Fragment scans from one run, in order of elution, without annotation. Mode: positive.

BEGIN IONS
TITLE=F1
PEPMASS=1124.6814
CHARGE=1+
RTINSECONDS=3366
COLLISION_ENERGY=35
863.413 2
864.389 3
994.505 5
995.541 8
1037.494 2
1038.516 7
1065.557 44
1066.540 100
1067.543 5
1096.560 3
1105.540 8
1106.544 26
END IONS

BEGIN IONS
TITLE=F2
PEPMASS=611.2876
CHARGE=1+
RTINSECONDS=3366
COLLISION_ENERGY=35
174.213 3
195.150 14
196.165 8
224.227 3
236.175 7
237.172 3
365.220 7
366.213 14
367.266 3
368.203 5
369.217 9
397.197 39
398.199 84
399.254 12
436.202 7
437.174 12
448.222 43
449.203 100
450.195 14
578.249 27
579.338 6
593.234 4
END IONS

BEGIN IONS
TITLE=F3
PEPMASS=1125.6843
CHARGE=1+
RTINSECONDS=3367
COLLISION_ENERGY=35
865.506 3
900.429 2
950.582 2
995.559 3
996.511 7
1039.549 5
1063.671 2
1065.856 3
1066.791 19
1067.605 100
1068.697 6
1097.602 3
1107.551 28
END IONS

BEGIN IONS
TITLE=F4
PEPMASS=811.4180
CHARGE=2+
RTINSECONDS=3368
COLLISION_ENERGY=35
308.261 3
665.902 14
666.521 11
679.816 35
680.462 44
722.653 17
723.481 3
727.769 6
728.504 3
736.573 100
737.378 15
788.076 16
792.860 3
793.629 7
994.373 5
1065.430 9
1066.463 6
1164.497 17
1165.465 14
1166.496 5
1221.473 9
1222.526 10
END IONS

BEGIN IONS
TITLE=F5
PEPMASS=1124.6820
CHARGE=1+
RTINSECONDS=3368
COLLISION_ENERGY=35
863.438 2
864.450 4
994.571 7
995.617 9
1037.648 3
1038.564 5
1062.626 2
1065.570 63
1066.565 100
1067.593 6
1095.490 2
1096.518 3
1105.532 15
1106.587 25
END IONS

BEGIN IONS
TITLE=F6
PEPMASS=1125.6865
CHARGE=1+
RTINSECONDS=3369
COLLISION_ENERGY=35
864.408 2
865.502 3
950.586 3
995.508 5
996.571 8
1038.729 3
1039.571 7
1066.494 50
1067.557 100
1068.639 7
1097.644 4
1106.536 11
1107.552 27
1108.592 2
END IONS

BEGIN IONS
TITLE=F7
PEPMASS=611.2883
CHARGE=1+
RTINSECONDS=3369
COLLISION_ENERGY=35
174.077 4
195.089 14
196.140 6
236.161 5
237.165 5
365.233 6
366.217 12
367.175 3
368.237 4
369.133 9
397.204 35
398.210 79
399.227 13
435.350 3
436.149 5
437.155 12
448.179 41
449.195 100
450.196 17
578.284 26
579.263 6
593.207 4
END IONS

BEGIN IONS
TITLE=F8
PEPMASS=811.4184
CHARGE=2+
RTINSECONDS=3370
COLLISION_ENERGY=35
665.716 12
666.428 19
671.509 5
680.093 59
680.903 18
722.646 14
723.523 6
727.892 8
736.638 100
737.406 27
788.117 11
788.971 6
793.066 5
793.734 7
1065.449 6
1066.404 9
1164.493 17
1165.483 19
1166.489 7
1221.453 9
1222.438 12
1223.453 6
END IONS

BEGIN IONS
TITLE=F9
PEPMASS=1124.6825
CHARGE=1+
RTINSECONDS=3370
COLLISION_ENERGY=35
863.392 3
864.549 4
899.586 2
949.633 2
994.533 8
995.525 9
1037.557 4
1038.549 5
1062.700 2
1065.571 83
1066.530 100
1067.516 4
1095.604 3
1096.601 3
1105.528 18
1106.588 25
END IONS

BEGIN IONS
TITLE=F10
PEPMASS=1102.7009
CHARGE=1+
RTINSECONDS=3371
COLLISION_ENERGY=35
339.057 6
340.225 4
391.249 4
485.228 18
486.223 21
487.191 4
504.264 4
607.227 11
608.290 6
633.297 4
647.286 17
648.306 20
665.225 77
666.253 100
892.273 7
893.451 8
971.454 6
989.334 6
1043.797 7
1044.501 21
1083.844 6
1084.561 26
END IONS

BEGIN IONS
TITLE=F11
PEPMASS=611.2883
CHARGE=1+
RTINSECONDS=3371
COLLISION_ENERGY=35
174.072 3
195.122 15
196.181 7
236.157 8
237.198 5
365.269 7
366.253 14
367.169 4
368.203 6
369.153 9
397.274 40
398.239 82
399.212 15
435.295 4
436.283 6
437.214 9
448.211 42
449.193 100
450.287 19
578.167 28
579.279 7
593.253 5
END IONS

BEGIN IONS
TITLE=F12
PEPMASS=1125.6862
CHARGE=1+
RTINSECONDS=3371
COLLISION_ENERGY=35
865.405 3
900.472 2
995.566 3
996.532 8
1039.540 6
1066.673 27
1067.577 100
1068.629 7
1097.512 4
1107.025 7
1107.648 28
1108.562 2
END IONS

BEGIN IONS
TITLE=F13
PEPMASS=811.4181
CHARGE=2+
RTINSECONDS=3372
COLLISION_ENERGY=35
666.171 35
666.937 8
680.138 94
680.918 18
722.632 25
723.556 6
727.732 8
736.397 63
737.002 100
737.874 7
788.210 20
789.032 6
793.137 13
794.018 11
995.515 7
1065.420 8
1066.424 14
1164.449 22
1165.483 28
1166.550 9
1221.449 11
1222.417 15
END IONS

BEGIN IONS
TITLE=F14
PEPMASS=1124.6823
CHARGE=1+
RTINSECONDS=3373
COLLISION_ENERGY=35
864.429 4
994.784 3
995.500 7
1038.515 5
1065.641 18
1066.539 100
1067.575 9
1096.750 3
1105.833 3
1106.577 22
1107.606 3
END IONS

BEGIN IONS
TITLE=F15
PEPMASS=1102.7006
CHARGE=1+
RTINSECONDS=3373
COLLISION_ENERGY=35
339.192 7
391.284 8
485.338 19
486.298 18
487.320 6
504.212 10
607.264 16
608.290 11
647.209 29
648.366 31
665.234 86
666.260 100
876.415 5
891.400 4
892.409 8
893.295 9
971.490 5
989.450 9
1043.294 5
1044.357 32
1083.678 5
1084.496 35
END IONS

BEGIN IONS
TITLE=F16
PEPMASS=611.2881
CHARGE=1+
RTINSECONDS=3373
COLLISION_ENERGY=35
195.085 15
196.105 7
236.166 7
237.197 4
337.225 3
365.231 6
366.233 11
367.206 3
368.218 5
369.190 8
397.236 33
398.213 79
399.190 13
435.276 3
436.298 6
437.167 11
448.168 41
449.171 100
450.201 17
578.165 26
579.251 7
593.220 4
END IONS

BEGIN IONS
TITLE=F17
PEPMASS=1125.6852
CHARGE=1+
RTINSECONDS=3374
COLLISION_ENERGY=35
865.472 2
900.581 2
950.544 2
995.423 2
996.499 9
1039.603 8
1065.547 2
1066.717 28
1067.577 100
1068.594 8
1097.531 3
1106.343 4
1107.497 32
1108.603 2
END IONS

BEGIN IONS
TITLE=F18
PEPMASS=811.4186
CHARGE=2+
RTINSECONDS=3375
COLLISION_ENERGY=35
666.045 20
666.900 4
680.095 70
681.042 12
722.607 18
723.482 8
727.705 5
736.585 100
737.443 25
788.114 15
788.846 4
793.062 5
794.074 7
994.367 4
995.367 4
1065.445 6
1066.397 7
1164.433 16
1165.491 18
1166.496 5
1221.437 9
1222.498 9
END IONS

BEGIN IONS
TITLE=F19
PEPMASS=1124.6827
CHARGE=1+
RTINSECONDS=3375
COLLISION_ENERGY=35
863.631 3
864.477 4
949.570 2
994.504 4
995.556 8
1038.643 6
1062.650 2
1065.491 28
1066.506 100
1067.684 6
1096.613 3
1105.702 8
1106.599 23
END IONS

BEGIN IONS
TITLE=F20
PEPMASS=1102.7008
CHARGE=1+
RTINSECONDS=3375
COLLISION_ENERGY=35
339.218 8
391.248 4
485.367 15
486.228 16
487.242 5
504.121 4
505.229 5
514.195 5
599.161 5
607.243 6
608.265 6
647.262 17
648.338 18
665.180 71
666.267 100
892.323 8
893.321 7
971.515 5
989.482 5
1043.594 4
1044.443 20
1084.420 36
END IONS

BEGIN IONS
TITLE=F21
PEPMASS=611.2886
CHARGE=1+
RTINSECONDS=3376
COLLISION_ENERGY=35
174.128 3
195.138 15
196.124 6
236.113 7
237.121 4
365.246 7
366.260 14
367.299 4
368.231 6
369.220 9
397.229 38
398.214 89
399.240 12
436.216 5
437.243 13
448.217 42
449.227 100
450.277 16
578.158 29
579.296 7
592.268 3
593.257 4
END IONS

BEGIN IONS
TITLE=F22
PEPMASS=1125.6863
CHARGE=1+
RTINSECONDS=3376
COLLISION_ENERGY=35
865.497 3
899.436 2
995.596 4
996.551 9
1039.569 6
1063.713 2
1066.476 39
1067.523 100
1068.700 6
1097.642 4
1106.657 9
1107.583 25
END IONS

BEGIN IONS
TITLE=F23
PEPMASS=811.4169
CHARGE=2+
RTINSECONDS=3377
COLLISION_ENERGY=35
308.174 6
666.079 28
666.959 8
680.036 100
680.947 14
722.630 26
727.610 7
736.282 78
736.970 83
788.034 23
788.948 6
792.893 4
793.575 7
994.313 7
1065.386 13
1066.401 8
1164.441 28
1165.475 19
1166.462 6
1221.406 14
1222.514 12
1223.476 4
END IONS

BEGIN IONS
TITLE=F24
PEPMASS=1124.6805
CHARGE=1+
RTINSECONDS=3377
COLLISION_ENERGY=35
863.412 3
864.494 3
949.546 2
994.491 6
995.538 9
1037.545 4
1038.573 7
1065.497 55
1066.548 100
1067.525 8
1096.511 3
1105.527 13
1106.576 29
1107.672 2
END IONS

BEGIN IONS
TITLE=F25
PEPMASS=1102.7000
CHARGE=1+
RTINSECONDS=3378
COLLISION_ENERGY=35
339.085 5
340.347 4
391.189 4
485.344 23
486.305 15
487.245 4
514.180 6
536.298 4
607.213 6
608.158 10
632.254 4
647.187 20
648.281 22
665.240 60
666.208 100
892.397 8
893.249 8
971.374 5
1043.771 12
1044.459 19
1083.375 6
1084.570 36
END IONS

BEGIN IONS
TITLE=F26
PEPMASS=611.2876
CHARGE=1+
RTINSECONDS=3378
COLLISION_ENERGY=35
195.143 16
196.130 8
236.169 8
237.240 4
365.253 5
366.222 12
367.209 4
368.246 7
369.219 10
397.230 36
398.234 88
399.211 13
436.215 6
437.167 13
448.194 43
449.182 100
450.150 16
577.630 4
578.285 27
579.276 6
592.183 3
593.206 4
END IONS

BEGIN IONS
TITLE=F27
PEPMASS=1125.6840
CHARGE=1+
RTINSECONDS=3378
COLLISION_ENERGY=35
864.856 2
865.564 3
996.384 9
1039.627 6
1065.992 5
1066.774 23
1067.571 100
1068.687 6
1097.556 3
1107.563 29
1108.608 2
END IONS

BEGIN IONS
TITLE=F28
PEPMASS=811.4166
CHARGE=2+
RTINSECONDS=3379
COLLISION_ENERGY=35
666.235 24
666.967 6
679.793 26
680.425 64
681.387 4
722.707 17
723.513 6
727.593 6
728.474 5
736.668 100
737.379 25
788.326 15
793.118 8
793.969 8
1065.307 6
1066.401 12
1164.411 17
1165.452 23
1166.469 6
1221.509 7
1222.494 12
1223.538 6
END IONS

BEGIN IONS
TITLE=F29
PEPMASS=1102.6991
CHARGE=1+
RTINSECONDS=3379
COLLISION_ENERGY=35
339.183 8
485.346 19
486.272 18
487.216 7
504.139 8
505.321 5
514.292 4
607.235 8
608.244 9
632.221 4
647.348 26
648.372 20
665.157 76
666.252 100
874.898 4
891.409 6
892.259 12
893.249 7
971.391 6
989.318 5
1044.267 33
1084.361 42
END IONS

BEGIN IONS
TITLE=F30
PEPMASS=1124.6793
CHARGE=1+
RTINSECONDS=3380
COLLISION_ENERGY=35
864.471 3
949.532 2
994.700 4
995.577 9
1037.488 2
1038.540 6
1065.681 36
1066.568 100
1067.625 7
1096.574 3
1105.672 9
1106.592 26
END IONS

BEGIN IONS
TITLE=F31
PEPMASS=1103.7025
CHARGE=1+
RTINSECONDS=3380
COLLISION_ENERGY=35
391.479 6
485.333 9
486.314 8
487.076 6
504.264 5
505.476 6
536.320 4
607.502 7
608.303 9
647.296 9
648.307 25
649.298 26
665.137 22
666.189 100
667.288 56
861.187 9
893.407 11
894.342 6
972.704 4
990.379 9
1045.365 32
1085.600 43
END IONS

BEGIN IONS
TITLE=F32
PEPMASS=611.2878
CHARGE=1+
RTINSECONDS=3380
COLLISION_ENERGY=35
174.205 4
195.089 15
196.103 7
224.144 3
236.154 7
365.201 7
366.229 14
367.261 4
368.208 6
369.220 9
397.244 37
398.255 88
399.290 13
435.310 3
436.183 7
437.123 12
448.227 45
449.204 100
450.181 19
578.228 29
579.280 7
593.201 4
END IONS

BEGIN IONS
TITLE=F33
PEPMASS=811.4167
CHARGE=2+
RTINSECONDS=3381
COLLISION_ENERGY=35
666.075 34
666.962 6
671.423 6
680.042 100
680.966 14
722.625 21
723.448 7
727.859 5
736.225 73
736.984 91
788.020 22
793.252 8
794.022 6
994.380 6
1065.359 12
1066.382 8
1164.467 29
1165.493 20
1166.491 6
1221.462 15
1222.455 11
1223.443 5
END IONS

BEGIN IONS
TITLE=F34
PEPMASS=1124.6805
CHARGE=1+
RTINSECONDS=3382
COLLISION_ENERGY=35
864.462 3
994.656 3
995.588 7
1038.562 5
1065.509 28
1066.529 100
1067.617 6
1096.509 4
1105.690 7
1106.575 23
END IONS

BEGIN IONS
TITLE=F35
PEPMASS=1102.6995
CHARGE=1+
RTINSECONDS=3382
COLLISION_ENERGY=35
339.138 7
391.360 4
485.198 10
486.148 12
487.140 8
536.095 3
607.394 12
608.384 8
633.401 4
647.301 11
648.245 25
665.255 69
666.301 100
835.146 5
860.398 3
892.112 10
893.218 9
971.586 5
989.536 4
1044.320 28
1084.025 3
1084.626 27
END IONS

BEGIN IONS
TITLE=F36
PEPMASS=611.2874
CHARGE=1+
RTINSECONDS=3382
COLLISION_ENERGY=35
195.142 16
196.152 7
236.182 6
237.205 4
365.202 6
366.206 13
367.152 4
368.219 7
369.162 8
397.238 40
398.205 90
399.298 13
435.233 3
436.199 6
437.178 11
448.273 49
449.216 100
450.228 17
578.199 30
579.221 6
592.266 3
593.209 4
END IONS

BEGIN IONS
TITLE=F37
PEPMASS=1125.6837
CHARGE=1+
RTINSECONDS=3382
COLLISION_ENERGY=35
865.450 3
950.435 4
995.543 3
996.548 9
1039.581 7
1063.530 3
1065.852 3
1066.997 47
1067.631 100
1068.661 9
1097.611 6
1106.473 2
1107.562 33
1108.638 2
END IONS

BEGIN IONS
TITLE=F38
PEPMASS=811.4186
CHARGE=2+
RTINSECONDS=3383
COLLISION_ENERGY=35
308.249 3
666.097 23
666.980 4
680.043 68
680.944 16
722.460 11
723.088 10
727.664 7
736.554 100
737.415 22
787.749 6
788.503 12
793.197 5
794.009 4
994.301 5
1065.366 9
1066.399 6
1164.416 20
1165.425 13
1166.513 3
1221.548 8
1222.468 8
END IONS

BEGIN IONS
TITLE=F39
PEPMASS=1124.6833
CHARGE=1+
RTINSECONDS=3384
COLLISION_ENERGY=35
863.399 3
864.427 3
899.530 2
949.551 2
994.515 6
995.541 8
1037.625 3
1038.603 6
1065.552 56
1066.558 100
1067.643 8
1096.574 3
1105.569 12
1106.556 26
END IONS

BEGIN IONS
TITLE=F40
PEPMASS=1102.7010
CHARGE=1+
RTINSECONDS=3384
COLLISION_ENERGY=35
339.155 11
485.273 21
486.185 18
487.233 7
504.208 7
514.383 4
598.484 4
607.235 12
608.277 11
633.205 4
647.218 26
648.230 25
665.263 100
666.310 93
892.366 11
893.363 8
971.409 5
989.513 5
1043.598 9
1044.496 26
1083.736 17
1084.625 38
END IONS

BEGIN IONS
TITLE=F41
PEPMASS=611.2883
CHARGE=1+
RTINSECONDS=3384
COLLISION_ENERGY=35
174.161 3
195.142 17
196.139 8
236.141 7
237.208 4
365.249 7
366.294 14
367.300 3
368.198 4
369.188 10
397.237 39
398.231 86
399.212 14
436.154 6
437.142 12
448.282 45
449.211 100
450.188 18
578.205 28
579.239 6
592.211 3
593.235 4
END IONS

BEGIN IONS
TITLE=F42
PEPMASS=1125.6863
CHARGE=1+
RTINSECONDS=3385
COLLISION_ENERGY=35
864.482 3
865.591 3
950.620 2
995.515 4
996.577 6
1038.757 3
1039.681 6
1063.514 3
1065.560 3
1066.697 38
1067.574 100
1068.553 9
1097.603 4
1106.817 8
1107.621 25
1108.622 2
END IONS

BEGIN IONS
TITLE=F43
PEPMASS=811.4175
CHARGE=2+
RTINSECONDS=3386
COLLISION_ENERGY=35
308.274 4
665.859 12
666.510 23
680.241 68
680.892 25
722.953 26
727.996 8
736.750 100
737.385 29
738.037 5
788.392 28
793.331 6
794.119 5
994.681 4
995.415 5
1065.387 7
1066.478 15
1164.451 12
1165.477 31
1166.397 9
1221.485 7
1222.469 14
END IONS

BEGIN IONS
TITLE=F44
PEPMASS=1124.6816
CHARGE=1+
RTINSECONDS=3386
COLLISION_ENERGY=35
863.474 2
864.448 4
899.566 2
949.565 3
994.533 3
995.510 9
1037.570 2
1038.525 7
1062.644 2
1065.689 32
1066.574 100
1067.586 7
1096.542 4
1105.661 5
1106.585 29
1107.675 2
END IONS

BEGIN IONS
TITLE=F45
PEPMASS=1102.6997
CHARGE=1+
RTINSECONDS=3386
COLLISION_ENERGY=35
339.187 7
485.404 22
486.240 26
487.278 13
504.280 7
505.182 5
536.377 5
607.203 14
608.334 10
647.212 31
648.355 27
665.235 97
666.270 100
875.191 5
892.364 10
893.327 6
971.473 9
989.379 7
1043.820 5
1044.476 28
1083.974 14
1084.713 37
END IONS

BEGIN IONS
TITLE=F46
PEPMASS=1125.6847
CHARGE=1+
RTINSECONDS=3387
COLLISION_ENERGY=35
865.407 3
950.492 3
995.800 3
996.582 8
1039.603 8
1065.601 2
1066.790 21
1067.585 100
1068.605 8
1097.523 3
1107.554 30
1108.572 3
END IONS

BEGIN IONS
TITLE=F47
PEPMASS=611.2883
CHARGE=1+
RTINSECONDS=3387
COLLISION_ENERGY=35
195.116 16
196.222 9
236.148 8
237.157 4
365.170 7
366.204 12
367.156 4
368.195 6
369.201 9
397.232 38
398.204 88
399.244 14
435.352 4
436.311 7
437.192 12
448.165 45
449.154 100
450.226 25
578.235 30
579.261 8
592.166 3
593.236 5
END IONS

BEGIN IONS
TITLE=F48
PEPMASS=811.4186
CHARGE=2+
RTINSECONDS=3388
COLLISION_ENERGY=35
308.183 3
666.085 27
666.954 4
671.264 4
679.752 36
680.508 54
722.342 8
723.057 14
727.963 5
736.574 100
737.434 24
788.108 18
788.965 5
793.470 8
994.309 5
1065.334 7
1066.421 6
1164.459 21
1165.515 17
1166.498 4
1221.487 9
1222.453 8
END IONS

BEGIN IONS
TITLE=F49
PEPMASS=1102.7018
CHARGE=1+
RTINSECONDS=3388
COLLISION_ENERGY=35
339.082 8
357.187 6
485.227 19
486.226 20
487.148 6
504.269 8
607.275 13
608.156 10
632.364 6
647.305 29
648.406 27
665.173 98
666.213 100
746.382 5
892.517 10
893.528 7
971.381 7
989.567 7
1043.260 5
1044.357 29
1083.916 13
1084.658 27
END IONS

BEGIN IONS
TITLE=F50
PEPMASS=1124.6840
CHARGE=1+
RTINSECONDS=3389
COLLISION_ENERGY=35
863.453 3
864.496 4
899.504 2
949.556 3
994.497 5
995.517 9
1037.557 3
1038.573 6
1062.621 2
1065.621 61
1066.549 100
1067.638 6
1096.544 4
1105.503 11
1106.519 29
END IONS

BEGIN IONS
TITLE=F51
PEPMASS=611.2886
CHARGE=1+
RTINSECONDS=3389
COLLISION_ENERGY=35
195.085 14
196.121 7
236.105 7
237.158 4
365.202 7
366.272 13
367.230 4
368.205 5
369.181 8
397.232 36
398.235 87
399.213 16
435.222 3
436.116 7
437.156 10
448.196 43
449.210 100
450.276 22
578.189 25
579.195 7
592.242 3
593.277 5
END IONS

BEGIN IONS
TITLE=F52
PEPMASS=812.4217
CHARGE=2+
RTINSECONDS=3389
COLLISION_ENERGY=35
666.665 21
667.474 8
680.171 23
680.991 58
681.823 5
723.145 14
723.848 8
728.480 8
736.668 30
737.496 100
738.442 8
789.038 21
794.103 9
794.881 6
1066.450 6
1067.424 6
1164.526 7
1165.447 11
1166.481 18
1167.506 8
1222.559 5
1223.487 10
END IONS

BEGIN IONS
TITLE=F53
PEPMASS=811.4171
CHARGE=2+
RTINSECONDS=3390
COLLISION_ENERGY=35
308.252 3
665.737 10
666.438 18
680.088 68
680.969 21
722.725 21
723.386 6
727.974 11
736.727 100
737.478 32
788.518 18
789.413 4
793.791 12
995.427 8
1065.346 5
1066.372 6
1164.448 13
1165.490 19
1166.460 7
1221.519 7
1222.576 15
1223.571 4
END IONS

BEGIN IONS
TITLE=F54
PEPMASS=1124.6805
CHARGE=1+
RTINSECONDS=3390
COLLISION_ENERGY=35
863.351 4
864.482 3
898.453 3
948.530 2
949.587 2
994.521 8
995.592 8
1037.584 6
1038.567 6
1065.575 100
1066.535 91
1067.631 4
1095.535 3
1096.573 4
1105.557 23
1106.581 25
END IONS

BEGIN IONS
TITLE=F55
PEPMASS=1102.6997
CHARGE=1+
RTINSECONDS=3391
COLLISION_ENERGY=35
339.270 10
372.141 4
485.298 23
486.296 19
487.346 5
504.260 7
514.254 4
607.225 12
608.276 5
647.237 33
648.319 17
665.268 100
666.248 62
745.357 5
891.366 6
892.286 9
893.426 4
970.594 4
1043.349 13
1044.476 17
1083.511 19
1084.584 30
END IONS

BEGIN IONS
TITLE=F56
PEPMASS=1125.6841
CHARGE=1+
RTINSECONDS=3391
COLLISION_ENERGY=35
864.738 2
865.499 2
995.617 3
996.509 10
1039.539 6
1063.691 2
1066.715 31
1067.574 100
1068.568 6
1097.578 4
1106.836 8
1107.613 25
END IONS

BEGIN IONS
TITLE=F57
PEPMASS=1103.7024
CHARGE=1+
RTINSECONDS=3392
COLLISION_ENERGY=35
340.264 6
485.490 14
486.299 19
487.187 22
488.213 12
505.049 15
537.503 8
599.276 8
608.192 7
609.321 8
647.211 14
648.296 36
649.338 21
665.182 42
666.238 94
667.361 100
893.228 7
894.127 11
972.308 16
1044.986 11
1045.615 30
1085.556 50
END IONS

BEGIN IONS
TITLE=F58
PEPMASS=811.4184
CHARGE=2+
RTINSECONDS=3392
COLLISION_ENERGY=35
308.178 4
666.118 25
667.024 10
680.357 70
722.753 15
723.476 10
727.983 6
736.325 18
736.978 100
737.870 5
788.270 18
789.051 7
793.217 5
995.445 5
1065.301 7
1066.363 9
1164.577 15
1165.483 23
1166.420 6
1221.493 6
1222.658 10
1223.655 6
END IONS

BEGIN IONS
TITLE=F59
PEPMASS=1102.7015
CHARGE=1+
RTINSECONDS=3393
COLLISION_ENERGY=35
339.218 12
485.281 19
486.257 20
487.311 4
504.210 6
514.178 5
599.371 5
607.261 10
608.401 12
632.520 4
647.237 32
648.269 27
665.228 100
666.247 99
746.235 4
892.120 13
893.320 7
989.526 5
1043.348 7
1044.311 24
1083.501 12
1084.462 41
END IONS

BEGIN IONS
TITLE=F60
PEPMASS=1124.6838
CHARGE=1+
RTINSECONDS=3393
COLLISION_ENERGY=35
864.497 3
949.569 2
994.630 5
995.576 9
1038.561 5
1065.576 31
1066.540 100
1067.547 8
1096.721 3
1105.694 8
1106.611 28
1107.532 3
END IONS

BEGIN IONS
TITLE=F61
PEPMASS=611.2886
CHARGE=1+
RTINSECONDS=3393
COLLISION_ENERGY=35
174.169 3
195.150 14
196.177 7
236.205 6
237.203 4
337.192 3
365.159 6
366.187 14
367.189 4
368.200 5
369.209 9
397.197 39
398.217 87
399.342 15
436.176 6
437.173 12
448.151 42
449.151 100
450.254 17
578.200 30
579.216 7
593.263 4
END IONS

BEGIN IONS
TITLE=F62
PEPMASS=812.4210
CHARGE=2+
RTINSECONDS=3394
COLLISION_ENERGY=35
666.297 14
667.088 18
679.945 15
680.681 61
681.426 26
722.709 6
723.331 14
723.953 9
728.375 6
736.705 31
737.485 100
738.363 7
789.048 21
793.863 7
794.601 8
1066.405 8
1067.394 8
1165.467 14
1166.446 19
1167.455 7
1222.490 6
1223.517 11
END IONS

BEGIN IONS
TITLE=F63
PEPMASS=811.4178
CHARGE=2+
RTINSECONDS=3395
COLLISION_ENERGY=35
666.058 24
666.983 5
679.731 32
680.339 36
680.951 10
722.375 9
723.049 14
727.630 7
728.453 3
736.560 100
737.437 17
788.116 17
792.799 3
793.534 6
994.364 4
1065.415 9
1066.461 5
1164.425 20
1165.502 14
1166.484 5
1221.465 10
1222.499 8
END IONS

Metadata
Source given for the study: Spinacia oleracea
Instrument: LTQ-FT (Thermo Fisher Scientific)
Sample: tissue: leaf; cultivar: Nihon; organism: Spinacia oleracea; treatment: UV cut film
Repository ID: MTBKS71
